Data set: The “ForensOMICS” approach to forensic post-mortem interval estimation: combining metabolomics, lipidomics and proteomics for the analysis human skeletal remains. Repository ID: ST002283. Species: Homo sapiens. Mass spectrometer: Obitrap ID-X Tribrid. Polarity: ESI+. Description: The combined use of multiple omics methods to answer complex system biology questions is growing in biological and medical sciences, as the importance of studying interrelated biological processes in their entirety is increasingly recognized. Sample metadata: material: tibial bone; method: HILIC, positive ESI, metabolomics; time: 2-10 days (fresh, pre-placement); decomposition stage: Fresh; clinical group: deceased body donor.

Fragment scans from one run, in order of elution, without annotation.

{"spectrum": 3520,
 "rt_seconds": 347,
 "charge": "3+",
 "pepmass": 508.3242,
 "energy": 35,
 "ions": {"133.085": 79, "134.471": 16, "136.075": 20, "136.213": 13, "155.098": 17, "172.005": 15, "173.457": 84, "173.467": 38, "177.111": 49, "190.949": 16, "194.285": 16, "205.162": 17, "212.617": 17, "221.138": 34, "223.254": 15, "239.148": 20, "276.690": 19, "347.897": 17, "429.828": 24, "484.494": 20, "491.430": 100, "1144.402": 18}}

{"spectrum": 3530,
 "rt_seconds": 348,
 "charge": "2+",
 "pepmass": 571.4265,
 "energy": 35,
 "ions": {"109.575": 7, "111.075": 8, "117.639": 8, "123.965": 8, "124.301": 8, "133.085": 67, "135.714": 9, "144.101": 9, "149.731": 9, "173.463": 100, "177.111": 31, "195.200": 11, "221.137": 27, "272.950": 13, "288.169": 12, "289.352": 13, "428.933": 12, "451.987": 13, "476.652": 11, "557.271": 13, "566.975": 13, "680.170": 14, "696.016": 14, "764.990": 13}}

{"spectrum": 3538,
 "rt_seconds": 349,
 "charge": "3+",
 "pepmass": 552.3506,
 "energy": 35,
 "ions": {"137.717": 7, "142.663": 8, "152.583": 9, "154.998": 10, "173.460": 100, "177.111": 28, "193.843": 10, "199.124": 10, "199.626": 12, "221.137": 22, "243.150": 14, "253.022": 10, "283.174": 14, "535.455": 47, "1334.403": 15, "1440.548": 13, "1443.738": 15, "1602.719": 12}}

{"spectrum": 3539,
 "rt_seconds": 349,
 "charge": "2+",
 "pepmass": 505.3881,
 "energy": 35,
 "ions": {"113.892": 11, "114.280": 10, "114.759": 10, "120.428": 14, "128.713": 12, "129.078": 13, "132.325": 11, "133.085": 100, "142.985": 14, "147.338": 21, "147.346": 25, "147.357": 38, "147.366": 31, "147.376": 19, "153.961": 15, "159.778": 14, "173.274": 15, "173.459": 40, "177.111": 48, "199.072": 14, "199.124": 20, "221.137": 28, "289.219": 16, "295.497": 19, "314.667": 17, "324.468": 18, "341.342": 20, "362.222": 33, "489.625": 20, "625.044": 19, "695.503": 18, "797.357": 19, "907.285": 22, "974.458": 21}}

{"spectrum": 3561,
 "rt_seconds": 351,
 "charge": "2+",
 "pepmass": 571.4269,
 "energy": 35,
 "ions": {"110.481": 6, "117.019": 6, "117.090": 7, "118.572": 7, "123.019": 6, "128.216": 8, "133.063": 6, "133.085": 77, "134.089": 9, "134.148": 9, "152.625": 8, "171.069": 8, "173.458": 100, "173.467": 20, "177.111": 27, "177.434": 11, "183.286": 9, "199.125": 14, "213.502": 9, "221.137": 22, "224.100": 9, "232.705": 9, "322.546": 9, "359.588": 10, "563.417": 12, "698.186": 10, "698.444": 9, "714.819": 11, "878.642": 10, "914.966": 13, "949.714": 15, "1034.024": 11}}

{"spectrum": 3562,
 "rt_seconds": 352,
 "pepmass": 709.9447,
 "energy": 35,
 "ions": {"87.044": 28, "89.060": 100, "130.053": 8, "133.086": 51, "154.923": 8, "177.113": 24, "283.172": 10, "439.206": 9, "495.265": 12, "496.272": 18, "597.784": 10, "608.392": 10, "664.461": 30}}

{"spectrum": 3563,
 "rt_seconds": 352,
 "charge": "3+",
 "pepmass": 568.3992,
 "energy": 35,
 "ions": {"147.330": 38, "147.348": 37, "147.357": 81, "147.366": 65, "147.374": 68, "147.383": 38, "164.941": 38, "173.462": 100, "177.112": 66, "370.662": 42, "455.778": 49, "490.660": 51, "520.238": 45, "551.449": 78, "882.044": 46, "965.676": 46, "1474.098": 60, "1514.654": 52}}

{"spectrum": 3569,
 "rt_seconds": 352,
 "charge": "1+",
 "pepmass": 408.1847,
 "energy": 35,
 "ions": {"67.939": 4, "72.086": 3, "89.059": 8, "128.947": 3, "133.085": 5, "179.833": 4, "195.122": 7, "250.853": 4, "312.169": 4, "324.117": 4, "408.184": 100}}

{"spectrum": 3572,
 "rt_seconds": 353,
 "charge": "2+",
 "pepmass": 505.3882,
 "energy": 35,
 "ions": {"100.798": 8, "102.274": 8, "115.646": 9, "117.090": 11, "118.094": 13, "119.734": 10, "126.899": 9, "128.745": 12, "133.085": 100, "137.421": 11, "142.292": 11, "170.175": 12, "173.456": 55, "173.465": 72, "177.111": 53, "199.125": 25, "215.203": 15, "219.252": 15, "221.137": 28, "225.126": 13, "227.040": 14, "343.094": 14, "349.251": 14, "362.221": 51, "373.927": 15, "444.216": 14, "464.982": 16}}

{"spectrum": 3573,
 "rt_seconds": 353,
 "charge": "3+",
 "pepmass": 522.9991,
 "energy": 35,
 "ions": {"133.085": 72, "138.953": 10, "150.839": 11, "152.420": 13, "159.745": 11, "173.458": 100, "173.467": 28, "177.111": 41, "193.012": 12, "197.658": 11, "197.837": 11, "209.777": 12, "213.088": 12, "215.653": 11, "221.138": 22, "235.571": 12, "297.224": 13, "315.269": 15, "344.847": 16, "355.273": 16, "452.137": 14, "551.965": 16, "720.507": 17, "917.818": 15, "992.784": 17}}

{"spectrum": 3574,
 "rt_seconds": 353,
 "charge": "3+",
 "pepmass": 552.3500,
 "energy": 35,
 "ions": {"173.459": 100, "177.111": 36, "184.293": 12, "199.125": 24, "199.272": 10, "202.513": 11, "216.393": 11, "221.137": 25, "240.736": 11, "329.289": 14, "383.620": 13, "474.902": 13, "511.229": 13, "518.436": 16, "535.456": 48, "572.840": 15, "1104.656": 13, "1148.219": 15, "1149.763": 14, "1213.814": 15}}

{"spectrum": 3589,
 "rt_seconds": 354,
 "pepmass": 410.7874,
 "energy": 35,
 "ions": {"149.137": 71, "230.939": 73, "260.176": 70, "338.804": 100}}

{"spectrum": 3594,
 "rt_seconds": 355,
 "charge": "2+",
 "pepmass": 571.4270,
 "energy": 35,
 "ions": {"111.464": 8, "115.512": 7, "117.090": 12, "118.901": 8, "129.030": 8, "133.085": 96, "134.089": 11, "134.994": 8, "141.014": 7, "173.463": 100, "176.754": 10, "177.111": 45, "199.626": 10, "206.482": 10, "221.137": 18, "221.639": 11, "265.164": 12, "291.640": 13, "405.946": 11, "446.697": 13, "501.486": 11, "563.412": 14, "608.387": 12, "621.832": 12, "1099.711": 13}}

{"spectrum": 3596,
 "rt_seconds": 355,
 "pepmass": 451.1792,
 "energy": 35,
 "ions": {"145.811": 2, "168.135": 2, "253.115": 6, "263.242": 2, "285.912": 2, "320.789": 3, "338.802": 3, "377.142": 10, "440.188": 2, "451.178": 100}}

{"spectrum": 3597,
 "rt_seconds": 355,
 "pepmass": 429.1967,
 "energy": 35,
 "ions": {"70.065": 94, "136.074": 13, "181.060": 26, "231.133": 100, "411.187": 52}}

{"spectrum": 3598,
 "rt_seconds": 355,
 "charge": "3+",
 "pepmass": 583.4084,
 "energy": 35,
 "ions": {"147.341": 28, "147.351": 52, "147.360": 52, "147.369": 53, "147.377": 30, "147.591": 26, "173.458": 46, "173.465": 30, "177.111": 55, "181.236": 34, "215.063": 27, "216.052": 27, "219.171": 30, "227.625": 28, "232.124": 30, "233.257": 29, "234.197": 28, "282.277": 37, "308.520": 31, "363.789": 100, "394.510": 31, "408.789": 39, "445.568": 30, "538.535": 57, "539.202": 37, "596.248": 35, "807.942": 38}}

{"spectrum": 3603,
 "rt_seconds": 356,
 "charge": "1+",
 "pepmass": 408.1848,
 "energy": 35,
 "ions": {"89.059": 3, "150.853": 2, "154.958": 2, "195.122": 2, "264.094": 5, "264.214": 2, "267.140": 2, "292.125": 1, "363.162": 3, "367.453": 2, "380.188": 2, "390.173": 2, "408.184": 100}}

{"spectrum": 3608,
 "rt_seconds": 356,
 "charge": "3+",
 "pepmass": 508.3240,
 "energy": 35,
 "ions": {"133.085": 100, "152.599": 18, "160.480": 19, "173.458": 73, "173.467": 36, "177.111": 55, "199.125": 31, "221.137": 40, "224.839": 22, "245.788": 19, "251.663": 24, "491.429": 72, "784.292": 28}}

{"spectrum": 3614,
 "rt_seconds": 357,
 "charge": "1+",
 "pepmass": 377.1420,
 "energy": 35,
 "ions": {"246.889": 6, "319.135": 28, "347.750": 7, "359.397": 6, "377.141": 100}}

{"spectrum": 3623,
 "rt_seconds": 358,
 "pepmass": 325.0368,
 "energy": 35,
 "ions": {"82.896": 9, "91.999": 8, "97.068": 7, "174.013": 100}}

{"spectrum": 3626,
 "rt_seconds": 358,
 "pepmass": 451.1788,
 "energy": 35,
 "ions": {"82.118": 1, "86.078": 2, "130.878": 2, "186.192": 2, "234.281": 2, "248.807": 3, "253.115": 6, "327.153": 2, "338.802": 3, "377.142": 9, "429.357": 2, "451.179": 100}}

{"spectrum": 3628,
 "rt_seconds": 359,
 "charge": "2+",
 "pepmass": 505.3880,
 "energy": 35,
 "ions": {"100.774": 13, "103.197": 17, "104.861": 12, "106.798": 11, "119.674": 15, "133.085": 100, "139.204": 19, "147.313": 19, "147.340": 24, "147.350": 41, "147.359": 43, "147.368": 35, "147.379": 19, "147.386": 27, "167.193": 20, "173.458": 41, "173.465": 27, "177.111": 64, "179.368": 17, "186.944": 20, "188.710": 23, "199.125": 26, "221.137": 28, "241.247": 23, "256.334": 22, "267.666": 21, "297.078": 25, "315.990": 20, "357.975": 28, "362.220": 36, "366.919": 26, "540.589": 25, "730.544": 24}}

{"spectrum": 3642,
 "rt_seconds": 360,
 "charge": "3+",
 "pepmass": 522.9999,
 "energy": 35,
 "ions": {"133.085": 31, "136.107": 7, "173.462": 100, "177.111": 22, "199.125": 9, "203.415": 8, "221.137": 20, "285.413": 8, "654.656": 10, "714.655": 10, "1159.900": 11, "1183.429": 9}}

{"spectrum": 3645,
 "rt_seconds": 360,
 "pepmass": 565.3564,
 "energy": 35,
 "ions": {"89.059": 100, "105.069": 85, "126.948": 30, "133.085": 60, "134.088": 33, "155.027": 32, "282.278": 67, "310.310": 69, "408.469": 33}}

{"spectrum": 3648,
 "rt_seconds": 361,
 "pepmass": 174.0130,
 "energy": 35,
 "ions": {"51.838": 43, "52.346": 44, "92.736": 50, "98.758": 49, "106.738": 47, "141.175": 50, "146.373": 46, "147.339": 57, "147.348": 79, "147.358": 100, "147.367": 74, "147.376": 67, "147.386": 57, "147.457": 51, "161.107": 44, "164.211": 40}}

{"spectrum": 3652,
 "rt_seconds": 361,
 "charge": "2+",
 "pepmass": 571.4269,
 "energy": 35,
 "ions": {"107.456": 10, "113.783": 10, "117.090": 14, "118.254": 9, "131.487": 11, "133.085": 100, "134.089": 11, "159.354": 11, "173.465": 43, "177.111": 34, "200.522": 13, "210.216": 12, "253.558": 14, "261.791": 14, "269.505": 14, "273.667": 13, "283.172": 14, "305.184": 16, "449.099": 16, "631.542": 14, "741.465": 19, "796.674": 16, "949.721": 15}}

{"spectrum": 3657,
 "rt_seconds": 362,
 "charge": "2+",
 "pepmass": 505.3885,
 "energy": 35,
 "ions": {"114.295": 6, "114.655": 5, "133.085": 68, "139.105": 7, "141.439": 6, "154.591": 6, "159.299": 6, "173.463": 100, "177.111": 28, "199.125": 14, "221.137": 17, "279.239": 9, "283.175": 10, "362.221": 42, "467.571": 9, "591.354": 16, "652.410": 11, "798.674": 9, "966.921": 8}}

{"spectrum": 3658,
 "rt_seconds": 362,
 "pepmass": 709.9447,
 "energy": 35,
 "ions": {"82.002": 10, "86.038": 9, "87.044": 30, "89.060": 100, "94.030": 11, "110.005": 8, "133.086": 46, "160.091": 10, "177.112": 15, "183.812": 9, "388.242": 9, "444.834": 12, "581.250": 11}}

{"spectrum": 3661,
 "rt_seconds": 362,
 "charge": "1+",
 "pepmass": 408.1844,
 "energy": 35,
 "ions": {"105.069": 4, "136.060": 4, "195.122": 9, "271.339": 4, "271.863": 4, "363.161": 5, "369.771": 4, "408.185": 100}}

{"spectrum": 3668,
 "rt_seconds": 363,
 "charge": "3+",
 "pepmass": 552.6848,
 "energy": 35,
 "ions": {"138.089": 9, "150.584": 9, "159.380": 10, "173.462": 100, "176.990": 14, "177.111": 35, "199.124": 14, "214.044": 11, "221.138": 14, "257.853": 11, "280.180": 12, "334.584": 11, "337.800": 11, "439.918": 12, "535.455": 50, "556.998": 15, "663.681": 13, "1191.514": 16}}
